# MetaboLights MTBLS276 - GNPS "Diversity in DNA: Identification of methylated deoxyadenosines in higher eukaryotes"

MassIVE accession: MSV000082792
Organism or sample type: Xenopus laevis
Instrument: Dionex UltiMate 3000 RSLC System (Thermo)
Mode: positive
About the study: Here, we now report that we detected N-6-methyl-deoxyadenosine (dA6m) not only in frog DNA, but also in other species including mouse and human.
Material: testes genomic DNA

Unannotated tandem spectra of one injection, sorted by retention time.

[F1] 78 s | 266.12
249.1020 135
220.0757 217
219.0918 515
207.0188 179
201.0810 119
200.0768 46
193.0763 86
182.0602 205
181.0761 169
164.0496 999
146.0810 76
144.0630 67
134.0810 416
132.0654 306
122.0810 153
104.0705 380

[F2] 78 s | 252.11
233.1297 41
206.0331 332
204.1038 171
196.0495 88
178.0384 410
167.0554 89
160.0279 101
148.0773 234
146.0810 402
134.0809 356
132.1019 999
128.0709 171
122.0811 176
120.1019 481
118.0858 48
116.0710 41
104.0705 603
102.0912 159

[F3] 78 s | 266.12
249.1022 131
220.0757 195
219.0917 526
207.0187 190
201.0810 128
200.0762 52
193.0761 91
182.0603 190
181.0763 193
164.0496 999
146.0811 74
144.0632 66
135.0846 44
134.0810 386
132.0654 317
122.0810 144
104.0705 395

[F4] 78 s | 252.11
233.1308 47
206.0333 416
204.1034 228
196.0496 49
178.0384 406
167.0562 88
160.0287 130
148.0772 249
146.0808 442
134.0811 338
132.1018 999
128.0704 135
122.0812 147
120.1018 454
118.0861 122
104.0705 684
102.0913 165
56.0497 52

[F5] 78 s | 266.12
249.1021 132
220.0757 236
219.0918 513
207.0189 167
201.0810 133
200.0770 55
193.0762 85
182.0602 208
181.0762 179
164.0496 999
146.0812 78
144.0629 77
134.0810 414
132.0655 312
122.0811 157
104.0705 379

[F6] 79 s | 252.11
206.0337 265
204.1033 106
196.0494 73
178.0385 311
148.0775 159
146.0810 288
134.0811 313
132.1018 999
128.0705 87
122.0811 129
120.1019 395
118.0861 76
116.0704 59
104.0705 416
102.0912 130
56.0496 63

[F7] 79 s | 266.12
249.1022 127
220.0755 193
219.0917 536
207.0186 149
201.0809 123
200.0767 48
193.0761 73
182.0603 198
181.0761 184
164.0495 999
146.0811 74
144.0630 89
134.0810 355
132.0654 279
122.0810 149
104.0705 332

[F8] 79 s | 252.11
233.1310 66
206.0333 298
204.1039 133
196.0496 74
178.0384 371
160.0276 124
148.0770 167
146.0810 280
134.0811 340
132.1017 999
128.0705 113
122.0809 158
120.1017 422
118.0862 67
104.0704 525
102.0913 95
58.0652 45
56.0497 71

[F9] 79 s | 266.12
249.1022 121
220.0758 193
219.0918 499
207.0187 161
201.0810 138
200.0766 46
193.0763 74
182.0603 193
181.0761 183
164.0496 999
146.0810 69
144.0629 65
134.0811 341
132.0654 282
122.0811 157
104.0705 306

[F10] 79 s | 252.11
233.1309 77
210.9699 42
206.0334 344
204.1039 199
196.0488 79
178.0385 417
160.0971 43
160.0282 126
148.0770 217
146.0810 361
134.0812 422
132.1018 999
128.0706 146
122.0809 149
120.1019 490
118.0861 90
104.0705 766
102.0910 127

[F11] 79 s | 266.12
249.1019 121
220.0757 199
219.0918 534
207.0187 157
201.0810 125
200.0763 54
193.0763 72
182.0603 191
181.0761 172
164.0496 999
146.0811 74
144.0630 90
135.0846 52
134.0811 375
132.0654 327
122.0811 161
104.0705 382

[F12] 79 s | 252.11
233.1316 55
206.0332 340
204.1039 218
196.0497 105
178.0385 437
160.0278 117
148.0961 66
148.0773 276
146.0810 414
134.0813 384
132.1019 999
128.0704 120
122.0811 203
120.1018 380
118.0862 89
104.0706 790
102.0909 100
56.0496 102

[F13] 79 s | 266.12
249.1022 133
220.0757 195
219.0917 509
207.0186 190
201.0810 134
200.0765 57
193.0762 83
182.0603 209
181.0763 182
164.0496 999
146.0811 65
144.0631 67
134.0811 367
132.0655 285
122.0811 153
104.0705 337

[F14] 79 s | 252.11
210.0268 101
206.0330 404
204.1037 230
196.0503 114
178.0387 420
167.0557 91
160.0967 83
160.0287 104
148.0968 88
148.0772 328
146.0811 493
134.0809 400
132.1018 999
128.0705 160
122.0813 138
120.1019 394
104.0704 757
102.0914 143

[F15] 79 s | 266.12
249.1023 123
220.0758 197
219.0918 539
207.0187 160
201.0812 119
200.0768 58
193.0760 74
182.0603 204
181.0760 200
164.0496 999
146.0811 92
144.0630 62
134.0811 426
132.0654 295
122.0811 137
104.0705 345

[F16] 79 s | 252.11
233.1300 115
206.0333 353
204.1037 247
196.0495 116
178.0388 432
160.0281 105
148.0968 91
148.0775 301
146.0810 390
134.0812 411
132.1018 999
128.0707 137
122.0810 219
120.1018 415
118.0862 93
104.0705 770
102.0914 113
56.0497 100

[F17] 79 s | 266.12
249.1022 125
220.0757 174
219.0918 518
207.0188 186
201.0809 138
200.0764 49
193.0761 80
182.0603 200
181.0762 176
164.0496 999
160.0842 48
146.0810 81
144.0632 65
134.0811 506
132.0655 318
122.0811 150
116.0707 41
104.0705 381

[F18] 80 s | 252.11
233.1294 130
206.0335 365
204.1038 254
196.0488 92
178.0385 423
167.0557 95
160.0285 110
148.0967 95
148.0776 276
146.0810 372
134.0809 415
132.1018 999
128.0706 148
122.0810 171
120.1018 430
104.0706 779
102.0913 117
56.0497 97

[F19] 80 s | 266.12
249.1023 118
220.0757 206
219.0918 509
207.0187 158
201.0811 122
200.0764 54
193.0765 73
182.0602 188
181.0761 161
164.0496 999
160.0837 42
146.0810 82
144.0630 76
134.0811 522
132.0654 279
122.0811 135
116.0706 54
104.0705 340

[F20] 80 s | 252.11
233.1307 89
223.0494 115
206.0332 299
205.0385 140
204.1038 199
178.0384 310
160.0283 111
148.0966 97
148.0776 198
146.0809 367
134.0811 392
132.1018 999
128.0706 100
122.0812 178
120.1018 406
118.0863 96
104.0706 595
102.0912 144

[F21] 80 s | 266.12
249.1021 132
220.0757 181
219.0918 479
207.0187 189
201.0809 134
200.0764 41
193.0761 79
182.0602 186
181.0761 181
164.0496 999
160.0841 42
146.0809 102
144.0632 71
134.0811 613
132.0654 290
122.0810 143
116.0706 78
104.0705 355

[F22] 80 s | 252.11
223.0487 164
206.0324 304
205.0385 299
204.1038 175
178.0386 344
160.0284 100
148.0960 139
148.0775 192
146.0812 319
134.0812 370
132.1019 999
128.0707 88
122.0810 151
120.1019 416
118.0863 75
104.0706 517
102.0913 108
56.0496 79

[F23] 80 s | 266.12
249.1021 129
220.0757 195
219.0917 537
207.0186 178
201.0808 117
200.0766 54
193.0761 93
182.0602 187
181.0762 183
164.0496 999
160.0841 47
146.0809 102
144.0629 63
134.0810 719
132.0654 291
122.0810 141
116.0706 70
104.0705 363

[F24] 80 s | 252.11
233.1300 162
223.0486 413
206.0326 499
205.0381 746
204.1040 286
196.0490 150
178.0388 469
160.0282 138
148.0966 151
148.0773 331
146.0812 531
134.0812 449
132.1018 999
128.0709 190
122.0808 233
120.1017 484
118.0862 103
104.0706 798

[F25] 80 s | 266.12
249.1019 137
220.0758 222
219.0917 511
207.0187 172
201.0809 116
200.0764 44
193.0763 71
182.0603 187
181.0761 184
164.0496 999
160.0840 57
146.0813 90
144.0630 74
134.0810 744
132.0655 309
122.0810 129
116.0705 103
104.0705 355

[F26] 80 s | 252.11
223.0486 511
206.0324 460
205.0382 999
204.1039 240
196.0497 136
178.0383 517
167.0553 126
160.0282 136
149.0122 120
148.0966 161
148.0774 299
146.0809 533
134.0812 424
132.1018 959
128.0706 167
122.0812 222
120.1020 344
104.0705 933

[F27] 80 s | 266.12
249.1021 142
220.0757 207
219.0916 526
207.0187 179
201.0809 123
200.0767 64
193.0760 81
182.0602 208
181.0762 175
164.0495 999
160.0840 56
146.0809 100
144.0631 79
134.0810 866
132.0654 300
122.0809 141
116.0705 95
104.0705 377

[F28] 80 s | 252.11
233.1299 116
224.0517 179
223.0487 670
206.0348 364
205.0382 999
204.1035 236
196.0492 105
178.0385 398
160.0278 117
148.0966 122
148.0775 263
146.0811 368
134.0810 324
132.1018 923
128.0703 123
122.0809 181
120.1019 314
104.0705 580

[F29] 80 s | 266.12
249.1021 130
220.0758 237
219.0918 564
207.0187 189
201.0808 140
200.0766 68
193.0763 92
182.0603 200
181.0762 192
164.0496 999
160.0841 50
146.0810 108
144.0630 64
134.0810 839
132.0654 311
122.0810 123
116.0706 100
104.0705 367

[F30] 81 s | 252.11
224.0521 140
223.0485 577
206.0350 287
205.0381 999
204.1036 195
196.0494 79
178.0383 321
160.0281 102
149.0122 81
148.0966 89
148.0774 212
146.0810 260
134.0810 276
132.1019 664
128.0707 96
122.0813 167
120.1020 217
104.0705 556

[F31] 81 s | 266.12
249.1022 130
220.0757 176
219.0917 467
207.0186 185
201.0809 113
200.0761 48
193.0763 71
182.0603 173
181.0762 162
164.0496 999
160.0845 61
146.0811 82
144.0629 66
134.0810 672
132.0654 260
122.0811 119
116.0705 89
104.0705 314

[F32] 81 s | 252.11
224.0527 136
223.0485 651
206.0337 252
205.0382 999
204.1028 150
196.0496 86
178.0386 325
160.0285 116
148.0774 156
146.0811 318
134.0811 242
132.1018 731
128.0705 80
122.0812 168
120.1019 327
118.0861 146
104.0705 467
102.0912 88

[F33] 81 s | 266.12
249.1021 124
220.0758 206
219.0917 510
207.0185 191
201.0810 121
200.0763 50
193.0764 83
182.0603 198
181.0760 172
164.0495 999
146.0810 99
144.0630 66
134.0810 679
132.0654 213
122.0811 107
116.0705 86
104.0705 270

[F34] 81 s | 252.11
224.0516 114
223.0488 630
206.0319 295
205.0381 999
178.0383 268
160.0967 338
160.0285 103
149.0122 111
148.0967 88
148.0773 114
146.0809 341
134.0810 312
132.1018 579
128.0706 109
122.0810 235
120.1019 282
118.0863 240
104.0704 572

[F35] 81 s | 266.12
249.1024 129
220.0759 208
219.0918 510
207.0188 207
201.0810 117
200.0767 48
193.0763 69
182.0603 212
181.0763 183
164.0496 999
146.0812 76
144.0630 77
134.0811 550
132.0655 151
122.0811 82
116.0707 72
104.0705 209

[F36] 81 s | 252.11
224.0526 204
223.0486 498
206.0346 349
205.0381 981
178.0385 314
160.0967 787
160.0280 105
149.0118 119
146.0811 302
134.0810 419
132.1018 630
130.0862 139
128.0705 106
122.0812 381
120.1019 239
118.0862 238
104.0705 999
56.0496 104

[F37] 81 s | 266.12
249.1025 130
220.0759 199
219.0918 498
207.0187 194
201.0807 123
200.0769 66
193.0762 81
182.0603 205
181.0762 152
164.0496 999
146.0809 47
144.0630 70
134.0810 467
132.0655 115
122.0812 71
116.0705 58
104.0705 174

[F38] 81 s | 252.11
224.0504 79
223.0485 487
206.0317 251
205.0382 762
178.0384 313
160.0967 999
160.0280 94
146.0810 276
134.0811 248
132.1015 320
131.0014 68
130.0860 137
128.0707 118
122.0810 344
120.1019 107
118.0860 196
104.0705 913
56.0496 74

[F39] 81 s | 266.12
249.1025 131
220.0758 220
219.0918 535
207.0187 193
201.0809 125
200.0768 54
193.0761 83
182.0602 202
181.0762 183
164.0496 999
146.0810 55
144.0632 80
134.0811 444
132.0654 92
122.0812 74
116.0706 53
104.0705 170

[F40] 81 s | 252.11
224.0505 65
223.0484 374
206.0345 229
205.0382 567
178.0385 177
160.0966 992
160.0281 56
146.0812 228
134.0812 215
132.1019 199
131.0701 80
130.0862 158
128.0704 79
122.0811 272
120.1016 53
118.0861 193
104.0705 999
56.0496 73

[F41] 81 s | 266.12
249.1023 147
220.0756 215
219.0918 535
207.0187 203
201.0810 113
200.0763 69
193.0764 88
182.0602 205
181.0761 178
171.0708 42
164.0496 999
146.0810 47
144.0629 84
134.0810 424
132.0654 91
122.0810 90
116.0705 53
104.0705 164

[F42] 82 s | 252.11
223.0488 253
206.1391 54
206.0319 167
205.0381 379
178.0382 202
160.0967 965
160.0279 84
146.0810 237
134.0812 193
132.1019 198
131.0702 72
130.0863 115
128.0703 63
122.0811 342
120.1018 96
118.0861 167
104.0705 999
56.0498 94

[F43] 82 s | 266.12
249.1023 134
220.0756 184
219.0917 496
207.0186 178
201.0809 114
200.0765 56
193.0765 83
182.0603 199
181.0762 177
164.0496 999
146.0813 44
144.0631 85
134.0810 394
132.0653 77
122.0811 83
116.0705 52
104.0705 153

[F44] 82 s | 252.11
223.0488 215
206.0321 195
205.0382 351
178.0388 170
167.0553 48
160.0967 999
160.0278 50
146.0811 176
134.0811 245
132.1017 178
131.0701 68
130.0864 127
128.0704 94
122.0811 337
120.1016 51
118.0861 161
104.0705 985
56.0498 86

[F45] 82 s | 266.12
249.1025 135
220.0757 217
219.0917 546
207.0186 182
201.0809 128
200.0765 62
193.0762 77
182.0603 224
181.0761 189
174.1488 45
164.0496 999
144.0631 83
134.0810 374
132.0654 70
122.0810 106
116.0704 53
104.0705 153

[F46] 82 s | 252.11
223.0487 161
206.0320 160
205.0381 197
178.0387 169
161.1000 53
160.0967 999
160.0281 57
146.0810 194
134.0811 228
132.1020 174
130.0858 132
128.0703 76
122.0810 285
120.1017 72
118.0860 140
116.0705 51
104.0705 902
56.0497 97

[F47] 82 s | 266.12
249.1021 124
220.0757 184
219.0917 501
207.0185 173
201.0810 107
200.0766 51
193.0764 67
182.0602 212
181.0760 174
174.1489 41
164.0496 999
146.0811 41
144.0630 63
134.0810 356
132.0654 64
122.0811 93
116.0702 41
104.0705 148

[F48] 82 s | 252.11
223.0490 107
206.1386 51
206.0324 157
205.0380 223
178.0387 188
160.0967 999
160.0279 65
146.0809 191
134.0809 276
132.1017 189
131.0704 54
130.0860 113
128.0702 78
122.0810 364
120.1016 59
118.0863 133
104.0705 959
56.0498 85

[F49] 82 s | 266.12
249.1024 137
220.0759 195
219.0918 525
207.0186 190
201.0810 143
200.0765 57
193.0762 88
182.0603 245
181.0762 180
174.1488 50
164.0495 999
146.0812 44
144.0630 80
134.0810 351
132.0656 74
122.0810 112
116.0706 51
104.0705 152

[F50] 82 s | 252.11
223.0480 104
206.1383 69
206.0325 188
205.0383 139
178.0390 166
160.0966 999
160.0281 68
146.0811 183
134.0810 226
132.1017 183
131.0700 69
130.0863 103
128.0703 71
122.0811 303
120.1018 68
118.0861 136
104.0705 921
56.0497 91

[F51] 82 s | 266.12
249.1022 146
220.0758 199
219.0917 540
207.0187 194
201.0806 127
200.0762 63
193.0762 80
182.0602 223
181.0762 177
174.1487 41
164.0496 999
146.0811 48
144.0629 102
134.0810 315
132.0654 72
122.0811 123
116.0705 43
104.0705 139

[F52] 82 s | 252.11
223.0489 79
206.0330 188
205.0378 128
178.0386 213
160.0967 942
160.0282 85
146.0811 178
134.0812 196
132.1016 158
131.0702 74
130.0863 149
128.0704 72
122.0810 322
120.1017 64
118.0861 141
116.0705 63
104.0705 999
56.0497 84

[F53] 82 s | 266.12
266.1209 42
249.1024 133
220.0756 200
219.0917 542
207.0186 165
201.0810 133
200.0765 76
193.0761 85
182.0603 237
181.0762 170
171.0706 43
164.0496 999
146.0810 41
144.0630 83
134.0810 294
132.0654 73
122.0811 119
104.0705 125

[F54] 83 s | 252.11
223.0488 66
206.1384 61
206.0327 204
205.0377 96
196.0487 64
178.0388 208
177.0654 64
160.0967 999
160.0279 80
146.0810 237
134.0811 215
132.1018 191
130.0860 113
128.0703 101
122.0811 275
118.0862 132
104.0705 925
56.0496 83

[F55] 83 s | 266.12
249.1023 133
220.0757 208
219.0918 589
207.0188 164
201.0810 132
200.0765 66
193.0762 77
182.0603 235
181.0762 203
164.0496 999
144.0630 93
134.0811 264
132.0655 80
122.0811 120
104.0705 143

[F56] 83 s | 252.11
223.0482 60
206.0326 280
205.0382 83
178.0387 225
177.0654 72
160.0967 975
160.0281 63
146.0809 259
134.0810 258
132.1019 198
131.0700 68
130.0861 111
128.0704 75
122.0812 276
120.1016 77
118.0860 107
104.0705 999
56.0497 92

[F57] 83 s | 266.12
249.1024 128
220.0758 211
219.0918 563
207.0187 191
201.0810 117
200.0766 72
193.0763 86
182.0603 208
181.0762 187
164.0496 999
144.0629 81
134.0811 251
132.0654 70
122.0811 119
104.0705 146

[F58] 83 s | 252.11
206.0330 266
205.0385 83
178.0386 331
177.0661 88
160.0968 922
160.0282 82
146.0811 249
134.0811 250
132.1018 225
131.0700 70
130.0862 140
128.0702 101
122.0811 292
120.1019 86
118.0864 108
116.0701 79
104.0705 999
56.0495 95

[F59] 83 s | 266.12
249.1022 136
220.0757 213
219.0918 539
207.0187 172
201.0808 135
200.0766 68
193.0762 87
182.0603 225
181.0762 195
164.0496 999
144.0629 71
134.0811 228
132.0656 71
122.0811 106
104.0705 129

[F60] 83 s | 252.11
206.0336 314
178.0386 313
177.0656 88
167.0555 65
160.0967 945
160.0281 98
148.0773 71
146.0811 276
134.0811 276
132.1018 382
131.0701 69
130.0865 70
128.0707 94
122.0812 262
120.1019 165
118.0862 115
104.0705 999
56.0497 72

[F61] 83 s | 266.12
249.1023 128
220.0758 208
219.0918 519
207.0186 183
201.0810 128
200.0766 63
193.0764 78
182.0603 224
181.0762 187
171.0704 41
164.0496 999
144.0629 74
134.0810 207
132.0654 71
122.0810 97
104.0705 130

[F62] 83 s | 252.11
206.0335 389
196.0490 130
178.0387 406
177.0656 89
167.0548 92
160.0967 933
160.0278 107
148.0769 45
146.0812 359
134.0810 334
132.1019 431
130.0861 142
128.0703 139
122.0811 361
120.1018 162
118.0862 101
104.0705 999
56.0496 48

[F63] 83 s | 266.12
266.1216 43
249.1019 140
220.0755 209
219.0917 529
207.0186 190
201.0807 121
200.0766 58
193.0760 84
182.0602 223
181.0762 185
164.0495 999
144.0630 85
134.0810 202
132.0654 84
122.0810 117
104.0705 134

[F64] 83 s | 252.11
210.0262 73
206.0333 353
204.1035 74
196.0484 87
178.0387 332
177.0659 66
160.0966 759
160.0281 101
148.0775 78
146.0810 286
134.0809 271
132.1018 224
130.0861 84
128.0701 107
122.0810 247
120.1016 133
104.0705 999
56.0496 90

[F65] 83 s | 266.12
249.1019 122
220.0757 228
219.0917 558
207.0186 185
201.0806 121
200.0765 66
193.0759 77
182.0602 206
181.0761 172
164.0495 999
144.0631 79
134.0810 201
132.0653 98
122.0810 104
104.0705 140

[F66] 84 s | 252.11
206.0333 468
204.1037 120
196.0488 90
178.0384 422
177.0659 106
167.0553 102
160.0967 808
160.0278 159
148.0771 144
146.0811 338
134.0808 368
132.1018 361
128.0706 104
122.0810 251
120.1018 133
118.0856 99
104.0705 999
56.0495 95

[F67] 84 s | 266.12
249.1021 136
220.0758 215
219.0918 519
207.0188 177
206.0334 41
201.0808 125
200.0767 57
193.0762 85
182.0602 243
181.0760 171
164.0496 999
144.0630 79
134.0811 195
132.0655 100
122.0810 95
104.0705 156

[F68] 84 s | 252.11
234.1334 112
206.0335 513
204.1035 149
196.0496 101
178.0385 433
177.0656 105
167.0554 100
160.0966 773
160.0281 148
148.0775 190
146.0811 403
134.0811 339
132.1017 395
128.0708 118
122.0810 290
120.1017 135
104.0705 999
56.0496 102

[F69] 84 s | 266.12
249.1022 131
220.0757 213
219.0917 530
207.0186 174
201.0807 126
200.0767 65
193.0763 73
182.0602 214
181.0760 187
164.0496 999
144.0631 76
134.0810 174
132.0655 103
122.0810 85
104.0705 166

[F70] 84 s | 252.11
233.1295 77
206.0333 343
204.1039 127
196.0496 94
178.0383 441
177.0660 95
167.0549 79
160.0968 451
160.0280 124
148.0771 181
146.0809 377
134.0811 267
132.1019 344
128.0703 105
122.0810 149
120.1020 129
104.0705 999
56.0496 82

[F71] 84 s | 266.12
249.1021 128
220.0756 196
219.0917 514
207.0186 178
206.0333 42
201.0809 122
200.0764 73
193.0763 84
182.0602 220
181.0761 174
164.0495 999
144.0630 68
134.0810 167
132.0654 99
122.0810 84
104.0705 160

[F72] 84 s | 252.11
233.1301 111
206.0333 389
204.1039 205
196.0495 106
178.0386 520
167.0547 77
160.0967 420
160.0279 178
148.0777 258
146.0808 332
134.0813 338
132.1018 648
128.0705 156
122.0808 233
120.1019 222
116.0707 92
104.0705 999
56.0497 117

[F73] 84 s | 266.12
249.1023 134
220.0758 222
219.0917 540
207.0186 189
201.0809 130
200.0765 76
193.0760 82
182.0603 222
181.0761 179
164.0496 999
144.0628 51
134.0810 173
132.0654 107
122.0810 77
104.0705 175

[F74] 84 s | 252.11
233.1294 114
211.9762 55
210.0262 121
206.0334 493
204.1040 264
178.0384 422
167.0555 92
160.0967 380
160.0276 174
148.0774 268
146.0812 407
134.0810 320
132.1018 674
128.0705 130
122.0810 141
120.1021 275
104.0704 999
56.0497 107
